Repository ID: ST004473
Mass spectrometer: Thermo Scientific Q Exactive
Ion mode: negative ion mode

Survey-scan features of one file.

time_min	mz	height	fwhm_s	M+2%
8.33	298.044	7.8e4	11	-
8.33	344.071	5.3e4	10	-
8.33	316.072	3.4e4	11	-
8.38	181.073	1.4e5	9	-
8.42	127.001	1.6e5	113	-
8.42	336.136	8.2e4	12	-
8.42	280.957	4.6e4	42	-
8.45	143.991	1.2e5	51	-
8.45	305.018	3.5e4	12	-
8.47	310.935	5.2e4	55	-
8.50	162.960	2.1e5	65	-
8.50	228.932	1.8e5	60	-
8.50	246.981	1.3e5	48	-
8.50	270.943	1.1e5	54	-
8.50	188.939	1.0e5	61	-
8.50	256.996	6.8e4	33	-
8.50	139.015	6.2e4	16	-
8.50	142.996	5.2e4	98	-
8.50	240.964	4.5e4	46	-
8.50	268.924	3.7e4	20	-
8.50	207.945	3.6e4	57	-
8.50	352.946	3.4e4	52	-
8.52	204.971	2.3e5	57	-
8.52	294.904	6.7e4	16	-
8.52	322.968	4.3e4	20	-
8.52	204.913	4.1e4	58	-
8.52	222.915	3.7e4	17	-
8.52	264.926	3.6e4	16	-
8.55	152.996	1.9e5	10	-
8.55	159.015	3.4e4	48	-
8.60	140.963	1.8e5	19	-
8.60	123.989	7.9e4	73	-
8.60	151.061	5.8e4	13	-
8.62	164.004	3.2e5	6	-
8.62	225.064	2.7e5	6	-
8.62	160.062	7.2e4	19	-
8.64	130.060	1.4e5	121	-
8.64	307.068	1.2e5	18	-
8.64	128.045	7.0e4	123	-
8.64	283.023	5.8e4	13	-
8.64	331.029	5.3e4	10	-
8.64	376.000	4.4e4	4	-
8.64	367.089	3.6e4	14	-
8.67	285.086	3.3e5	15	-
8.67	116.929	2.8e5	83	-
8.67	164.047	7.5e4	6	-
8.67	288.060	6.6e4	14	-
8.67	130.066	5.8e4	10	-
8.67	114.936	3.6e4	29	-
8.67	239.129	3.5e4	23	-
8.69	116.035	3.5e5	17	-
8.69	142.066	2.6e5	13	-
8.69	261.041	1.3e5	15	-
8.69	183.102	9.2e4	224	-
8.69	122.025	7.1e4	113	-
8.69	352.039	6.8e4	24	-
8.69	433.136	6.4e4	13	-
8.69	429.154	6.3e4	8	-
8.69	159.093	5.5e4	14	-
8.69	299.070	5.3e4	13	-
8.69	100.004	5.0e4	121	-
8.69	484.102	4.9e4	8	-
8.69	219.007	4.5e4	46	-
8.69	379.045	4.3e4	16	-
8.69	186.056	3.9e4	10	-
8.69	104.034	3.9e4	123	-
8.69	226.068	3.9e4	8	-
8.69	472.146	3.7e4	10	-
8.71	249.049	3.4e5	23	-
8.71	118.066	2.7e5	16	-
8.71	157.087	1.8e5	617	-
8.71	72.009	1.2e5	8	-
8.71	232.069	8.5e4	24	-
8.71	338.037	5.7e4	17	-
8.71	197.020	5.1e4	117	-
8.71	577.204	4.8e4	11	-
8.71	163.064	3.6e4	14	-
8.74	260.059	3.2e5	16	-
8.74	119.050	2.8e5	16	-
8.74	92.034	2.8e5	23	-
8.74	390.144	2.6e5	10	-
8.74	329.151	2.6e5	11	-
8.74	125.900	2.6e5	20	-
8.74	141.070	1.7e5	64	-
8.74	130.051	1.6e5	18	-
8.74	280.050	1.3e5	21	-
8.74	368.162	1.3e5	10	-
8.74	280.012	1.2e5	17	-
8.74	146.061	1.2e5	16	-
8.74	204.079	1.2e5	11	-
8.74	328.078	1.2e5	14	-
8.74	391.125	1.0e5	14	-
8.74	412.125	8.4e4	16	-
8.74	550.149	7.6e4	10	-
8.74	127.040	7.5e4	156	-
8.74	457.097	7.0e4	17	-
8.74	234.981	6.9e4	121	-
8.74	155.108	6.6e4	118	-
8.74	205.050	6.5e4	11	-
8.74	157.077	6.2e4	17	-
8.74	385.071	6.1e4	11	-
8.74	302.107	5.6e4	16	-
8.74	263.038	5.5e4	13	-
8.74	145.087	5.4e4	41	-
8.74	282.008	4.9e4	17	-
8.74	136.862	4.7e4	17	-
8.74	200.048	4.6e4	7	-
8.74	168.030	4.5e4	34	-
8.74	117.035	4.5e4	13	-
8.74	341.031	4.3e4	18	-
8.74	89.051	3.9e4	47	-
8.74	189.077	3.8e4	27	-
8.74	78.919	3.6e4	33	-
8.74	155.035	3.6e4	14	-
8.74	435.115	3.4e4	7	-
8.74	219.077	3.4e4	42	-
8.74	130.095	3.4e4	96	-
8.76	222.030	2.9e5	17	33
8.76	322.061	2.5e5	18	-
8.76	248.054	2.1e5	18	16
8.76	125.899	1.8e5	23	-
8.76	286.067	1.8e5	20	-
8.76	136.863	1.2e5	21	-
8.76	169.087	1.1e5	242	-
8.76	253.033	1.0e5	20	-
8.76	248.973	1.0e5	125	-
8.76	145.050	9.7e4	16	-
8.76	218.093	8.6e4	69	-
8.76	202.991	8.4e4	7	-
8.76	238.040	8.2e4	23	-
8.76	306.083	8.1e4	21	-
8.76	208.935	6.5e4	21	-
8.76	385.108	6.5e4	13	-
8.76	158.939	6.2e4	18	-
8.76	327.995	5.6e4	21	-
8.76	278.000	5.5e4	31	-
8.76	125.036	5.3e4	118	-
8.76	115.921	4.6e4	13	-
8.76	175.996	4.2e4	26	-
8.76	262.023	4.0e4	14	-
8.76	538.193	3.8e4	10	-
8.76	467.111	3.4e4	13	-
8.78	132.868	3.9e5	42	-
8.78	134.865	2.7e5	21	-
8.78	146.046	2.1e5	11	-
8.78	134.866	1.6e5	38	-
8.78	262.049	9.7e4	20	-
8.78	146.988	7.8e4	14	-
8.78	120.057	5.2e4	16	-
8.78	147.946	4.4e4	28	-
8.78	159.103	4.4e4	30	-
8.78	449.084	3.9e4	13	-
8.81	112.986	2.8e5	123	-
8.81	94.005	1.0e5	121	-
8.81	427.119	4.4e4	11	-
8.81	239.060	4.3e4	25	-
8.83	135.971	1.4e5	99	-
8.83	310.029	1.2e5	26	-
8.83	189.070	9.7e4	8	-
8.83	127.897	8.0e4	40	-
8.83	215.010	5.9e4	54	-
8.83	200.174	4.5e4	18	-
8.83	111.009	4.4e4	14	-
8.83	368.070	4.3e4	16	-
8.83	166.081	4.3e4	26	-
8.83	216.902	3.6e4	18	-
8.83	97.029	3.3e4	18	-
8.85	117.056	9.6e4	27	-
8.85	114.020	8.7e4	222	-
8.85	344.026	4.6e4	18	-
8.85	149.047	3.4e4	73	-
8.85	216.900	3.4e4	38	-
8.88	112.052	3.7e5	20	-
8.88	137.036	1.0e5	20	-
8.88	362.054	4.8e4	26	-
8.88	93.046	3.5e4	7	-
8.90	141.071	1.4e5	10	-
8.90	260.083	7.3e4	24	-
8.90	233.057	7.0e4	21	-
8.90	164.097	6.9e4	20	-
8.92	140.964	1.6e5	7	-
8.92	77.015	1.3e5	94	-
8.92	246.898	3.3e4	16	-
8.95	270.942	6.8e4	14	-
8.97	299.006	6.5e4	54	-
8.97	126.020	3.7e4	9	-
8.97	294.904	3.4e4	9	-
9.00	132.982	1.6e5	21	-
9.00	228.932	1.1e5	14	-
9.00	256.996	6.2e4	16	-
9.00	286.974	4.3e4	10	-
9.00	240.964	3.8e4	14	-
9.02	242.078	1.5e5	13	-
9.07	130.069	1.8e5	15	-
9.07	130.064	1.1e5	7	-
9.07	155.071	7.4e4	79	-
9.07	199.134	5.4e4	52	-
9.07	207.077	4.4e4	14	-
9.07	250.112	4.0e4	13	-
9.09	130.104	3.9e5	13	-
9.09	317.148	2.1e5	10	-
9.09	241.217	1.3e5	188	-
9.09	343.172	6.7e4	10	-
9.09	295.166	6.5e4	10	-
9.11	265.148	8.8e4	20	-
9.11	96.985	4.3e4	15	-
9.14	281.249	3.1e5	49	-
9.14	246.066	2.8e5	13	-
9.14	215.065	2.2e5	23	-
9.14	113.061	1.9e5	18	-
9.14	204.055	1.6e5	17	-
9.14	317.102	1.4e5	11	-
9.14	120.016	1.3e5	17	-
9.14	138.987	1.3e5	15	-
9.14	448.196	1.3e5	8	-
9.14	323.156	1.2e5	10	-
9.14	268.122	1.2e5	14	-
9.14	150.002	1.1e5	229	-
9.14	122.022	1.1e5	14	-
9.14	269.249	9.4e4	24	-
9.14	319.097	9.1e4	11	-
9.14	411.107	8.8e4	11	-
9.14	279.233	7.8e4	23	-
9.14	299.138	7.4e4	10	-
9.14	190.043	7.1e4	14	-
9.14	307.047	7.1e4	14	-
9.14	92.975	6.8e4	95	-
9.14	310.042	6.3e4	13	-
9.14	399.143	5.6e4	11	-
9.16	357.109	3.3e5	14	-
9.16	256.236	3.2e5	189	-
9.16	252.083	2.2e5	17	-
9.16	143.071	2.1e5	162	-
9.16	272.099	2.0e5	14	-
9.16	265.075	1.5e5	168	-
9.16	253.217	1.5e5	25	-
9.16	417.322	1.5e5	24	-
9.16	246.028	1.4e5	11	-
9.16	228.064	1.3e5	18	-
9.16	199.055	1.2e5	27	-
9.16	359.150	1.2e5	13	-
9.16	294.094	1.1e5	14	-
9.16	318.055	9.7e4	18	-
9.16	213.186	9.3e4	23	-
9.16	365.167	8.6e4	10	-
9.16	151.061	7.7e4	23	-
9.16	161.036	7.4e4	41	-
9.16	129.050	7.3e4	27	-
9.16	389.128	7.2e4	10	-
9.16	328.069	7.1e4	23	-
9.16	248.024	6.5e4	14	-
9.16	134.024	6.2e4	18	-
9.16	312.038	5.9e4	10	-
9.16	436.240	5.5e4	6	-
9.16	450.192	5.2e4	8	-
9.16	405.159	4.7e4	7	-
9.16	242.220	4.1e4	15	-
9.18	112.052	3.7e5	38	-
9.18	214.070	2.9e5	17	-
9.18	188.046	2.5e5	17	-
9.18	227.202	2.4e5	191	-
9.18	317.140	1.1e5	11	-
9.18	196.073	6.1e4	7	-
9.18	134.973	5.3e4	18	-
9.18	115.921	4.2e4	15	-
9.21	131.042	3.6e5	17	-
9.21	116.928	3.3e5	31	-
9.21	89.926	5.5e4	14	-
9.21	165.056	5.2e4	17	-
9.21	141.056	4.3e4	100	-
9.23	332.145	1.7e5	34	-
9.23	282.252	6.0e4	23	-
9.23	358.113	6.0e4	14	-
9.23	271.228	5.2e4	13	-
9.23	126.056	4.3e4	13	-
9.23	227.078	4.1e4	15	-
9.23	171.083	3.9e4	14	-
9.23	243.062	3.6e4	8	-
9.25	276.044	1.3e5	20	-
9.25	221.093	7.2e4	10	-
9.25	342.016	6.3e4	13	-
9.25	421.227	4.2e4	17	-
9.25	358.047	4.1e4	18	-
9.25	226.103	3.5e4	21	-
9.28	140.963	1.5e5	24	-
9.28	158.127	7.0e4	235	-
9.28	173.957	3.8e4	24	-
9.28	88.998	3.4e4	58	-
9.30	87.020	4.5e4	44	-
9.30	149.024	4.4e4	23	-
9.30	160.935	3.3e4	13	-
9.32	164.139	5.3e4	14	-
9.32	190.026	4.6e4	84	-
9.32	149.061	4.0e4	17	-
9.32	206.950	3.8e4	19	-
9.32	382.008	3.8e4	14	-
9.35	137.024	8.1e4	84	-
9.35	148.952	5.8e4	105	-
9.35	164.035	3.5e4	24	-
9.35	172.098	3.4e4	30	-
9.37	181.009	3.8e5	100	-
9.37	165.019	5.5e4	30	-
9.37	213.015	4.2e4	16	-
9.40	138.020	2.5e5	285	-
9.40	94.005	9.2e4	24	-
9.40	222.937	5.6e4	60	-
9.40	204.913	5.6e4	71	-
9.40	107.036	4.1e4	10	-
9.42	162.960	2.7e5	73	-
9.42	157.098	1.6e5	11	-
9.42	140.964	1.5e5	13	-
9.42	180.926	7.9e4	57	-
9.44	204.971	2.6e5	74	-
9.44	136.892	8.3e4	21	-
9.44	310.935	4.3e4	26	-
9.44	268.924	3.9e4	14	-
9.44	286.891	3.5e4	14	-
9.47	134.895	2.6e5	19	-
9.47	228.932	2.0e5	19	-
9.47	141.071	1.6e5	23	-
9.47	188.939	1.5e5	28	-
9.47	286.974	7.4e4	24	-
9.47	101.981	6.2e4	24	-
9.47	294.904	6.0e4	17	-
9.47	246.898	5.3e4	20	-
9.47	280.957	4.2e4	16	-
9.47	334.896	3.9e4	16	-
9.47	222.915	3.9e4	11	-
9.47	145.971	3.7e4	17	-
9.49	270.942	1.2e5	71	-
9.49	240.964	4.7e4	11	-
9.49	220.945	3.8e4	14	-
9.49	244.906	3.4e4	14	-
9.49	286.916	3.4e4	24	-
9.52	190.051	4.3e4	23	-
9.54	140.963	1.4e5	13	-
9.54	219.077	9.2e4	18	-
9.56	131.072	9.0e4	13	-
9.56	158.939	7.6e4	8	-
9.56	235.072	7.2e4	20	-
9.56	174.056	4.5e4	27	-
9.59	103.004	4.7e4	13	-
9.59	121.944	4.6e4	20	-
9.61	252.083	2.0e5	15	-
9.61	204.055	1.7e5	18	-
9.61	284.268	1.6e5	192	-
9.61	418.325	6.6e4	8	-
9.61	122.025	6.4e4	124	-
9.61	99.046	6.2e4	28	-
9.61	165.041	5.6e4	21	-
9.61	248.057	5.2e4	7	-
9.61	123.009	3.7e4	30	-
9.63	261.182	4.0e5	11	-
9.63	188.046	2.0e5	18	-
9.63	268.122	1.5e5	13	-
9.63	136.863	1.1e5	11	-
9.63	318.055	9.8e4	14	-
9.63	117.056	8.5e4	85	-
9.63	448.196	7.7e4	8	-
9.63	323.157	6.9e4	13	-
9.63	297.243	5.8e4	25	-
9.63	299.138	5.4e4	8	-
9.63	89.926	5.3e4	14	-
9.63	267.233	4.6e4	17	-
9.63	450.191	4.2e4	7	-
9.63	294.010	4.1e4	7	-
9.63	126.031	4.1e4	7	-
9.63	358.047	4.0e4	11	-
9.66	214.070	2.4e5	15	-
9.66	246.028	1.5e5	15	-
9.66	359.150	1.2e5	10	-
9.66	294.094	9.8e4	17	-
9.66	265.148	8.0e4	15	-
9.66	317.140	7.7e4	14	-
9.66	319.097	6.2e4	8	-
9.66	115.921	6.1e4	11	-
9.66	250.112	5.9e4	8	-
9.66	399.142	5.5e4	14	-
9.66	248.024	5.2e4	13	-
9.66	312.038	4.2e4	15	-
9.66	211.134	4.2e4	52	-
9.66	355.094	3.9e4	8	-
9.66	127.989	3.7e4	17	-
9.68	272.099	2.0e5	13	-
9.68	125.899	1.9e5	18	-
9.68	276.044	1.6e5	14	-
9.68	228.064	1.3e5	17	-
9.68	317.102	1.2e5	13	-
9.68	138.988	1.2e5	15	-
9.68	342.016	7.3e4	10	-
9.68	114.936	6.7e4	25	-
9.68	307.047	6.6e4	7	-
9.68	128.045	6.1e4	114	-
9.68	389.128	5.9e4	10	-
9.68	370.080	5.2e4	18	-
9.68	120.987	4.9e4	7	-
9.68	192.105	4.8e4	10	-
9.68	310.042	4.8e4	17	-
9.68	136.016	4.5e4	24	-
9.68	227.075	4.1e4	10	-
